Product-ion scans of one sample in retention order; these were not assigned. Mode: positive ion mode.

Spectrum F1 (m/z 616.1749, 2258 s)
big peaks (> 25 %): 557.164 / 558.170 / 616.174
mid-size peaks (5–25 %): 161.040 / 446.785 / 468.831 / 473.811 / 492.377 / 498.134 / 499.780 / 514.757 / 526.524 / 555.174 / 555.763 / 556.161 / 559.163 / 568.209 / 577.583 / 608.429
small peaks (≤ 5 %): 614.169

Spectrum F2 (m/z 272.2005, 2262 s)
big peaks (> 25 %): 272.201
mid-size peaks (5–25 %): 159.069 / 160.073 / 172.078 / 173.081 / 184.076 / 185.080 / 186.091 / 205.913 / 270.183
small peaks (≤ 5 %): 118.923 / 125.080 / 130.094 / 175.934 / 176.908 / 186.898 / 204.882 / 214.917 / 217.894 / 221.925 / 224.895 / 226.887 / 230.922 / 232.914 / 234.955 / 239.143 / 242.908 / 251.916

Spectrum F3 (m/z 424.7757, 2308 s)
big peaks (> 25 %): 124.995 / 144.096 / 278.860 / 295.189 / 310.862 / 313.206 / 317.385 / 318.883 / 343.195 / 344.202 / 345.219 / 347.212 / 354.175 / 357.866 / 360.846 / 362.189 / 364.888 / 368.890 / 369.289 / 369.873 / 372.392 / 385.288 / 390.378 / 394.865 / 424.773

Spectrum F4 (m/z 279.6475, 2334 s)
big peaks (> 25 %): 125.001 / 184.074 / 240.101
mid-size peaks (5–25 %): 104.107 / 110.974 / 112.987 / 130.033 / 130.996 / 136.932 / 158.039 / 162.948 / 166.062 / 180.956 / 181.957 / 183.896 / 185.904 / 192.954 / 193.914 / 199.929 / 200.936 / 212.922 / 213.924 / 221.233 / 234.864 / 241.108 / 250.911 / 258.031 / 271.151

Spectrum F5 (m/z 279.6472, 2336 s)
big peaks (> 25 %): 104.109 / 124.997 / 162.945 / 184.073 / 240.100
mid-size peaks (5–25 %): 112.013 / 112.990 / 118.916 / 141.036 / 155.956 / 158.041 / 168.043 / 180.954 / 181.027 / 181.964 / 192.955 / 196.880 / 211.930 / 211.959 / 216.955 / 221.085 / 233.924 / 236.982 / 241.108 / 250.924 / 256.068 / 271.148 / 276.905

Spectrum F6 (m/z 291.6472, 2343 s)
big peaks (> 25 %): 104.105 / 112.988 / 119.089 / 125.000 / 149.039 / 162.943 / 181.026 / 184.076 / 192.905 / 204.907 / 211.094 / 220.078 / 224.908 / 234.892 / 240.097 / 251.092 / 251.901 / 254.866 / 256.953 / 258.021 / 263.097
mid-size peaks (5–25 %): 271.923

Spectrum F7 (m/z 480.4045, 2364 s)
big peaks (> 25 %): 480.403
mid-size peaks (5–25 %): 105.073 / 127.113 / 137.090 / 144.098 / 337.277 / 380.146 / 393.131 / 396.180 / 408.176 / 478.297
small peaks (≤ 5 %): 184.076 / 285.918 / 301.152 / 306.271 / 318.850 / 337.200 / 338.267 / 438.822 / 440.908 / 448.849 / 478.762

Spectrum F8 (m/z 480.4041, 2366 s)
big peaks (> 25 %): 480.403
mid-size peaks (5–25 %): 121.103 / 144.102 / 163.020 / 302.112 / 306.271 / 337.269 / 338.276 / 339.294 / 343.202 / 350.852 / 364.128 / 458.831 / 478.292

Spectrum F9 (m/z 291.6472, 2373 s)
big peaks (> 25 %): 112.991 / 118.928 / 120.095 / 121.016 / 125.002 / 128.001 / 136.930 / 139.031 / 162.945 / 173.134 / 184.073 / 185.068 / 189.888 / 192.956 / 194.945 / 197.902 / 205.890 / 210.921 / 227.966 / 250.892 / 251.928 / 253.106 / 254.904 / 260.909 / 265.921 / 269.913 / 278.933 / 289.906

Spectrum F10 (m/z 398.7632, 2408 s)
big peaks (> 25 %): 319.193 / 331.205 / 337.204
mid-size peaks (5–25 %): 110.977 / 130.025 / 163.011 / 166.072 / 180.955 / 184.076 / 295.199 / 296.194 / 311.905 / 313.202 / 314.200 / 320.195 / 321.208 / 322.215 / 323.185 / 331.261 / 338.211 / 339.219 / 340.222 / 341.308 / 352.877 / 353.207 / 359.429 / 377.768 / 398.763

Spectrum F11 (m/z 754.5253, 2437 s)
big peaks (> 25 %): 184.075
mid-size peaks (5–25 %): 146.987 / 184.103 / 185.077 / 361.272 / 389.290 / 390.317 / 470.307 / 752.573 / 754.526

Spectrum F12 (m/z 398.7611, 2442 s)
big peaks (> 25 %): 295.198 / 319.197 / 337.204 / 338.208 / 398.764
mid-size peaks (5–25 %): 95.081 / 110.103 / 124.999 / 135.119 / 163.015 / 180.959 / 268.146 / 283.896 / 299.197 / 311.194 / 313.199 / 317.170 / 320.196 / 321.203 / 322.225 / 330.382 / 331.214 / 339.219 / 340.224 / 342.860 / 359.862 / 368.447 / 396.456

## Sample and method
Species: Homo sapiens
MS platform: maXis
Study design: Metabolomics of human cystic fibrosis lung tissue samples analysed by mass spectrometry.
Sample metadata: material: lung tissue; method: maXis instrument; clinical group: cystic fibrosis
Study: CysticFibrosis LungTissue
MassIVE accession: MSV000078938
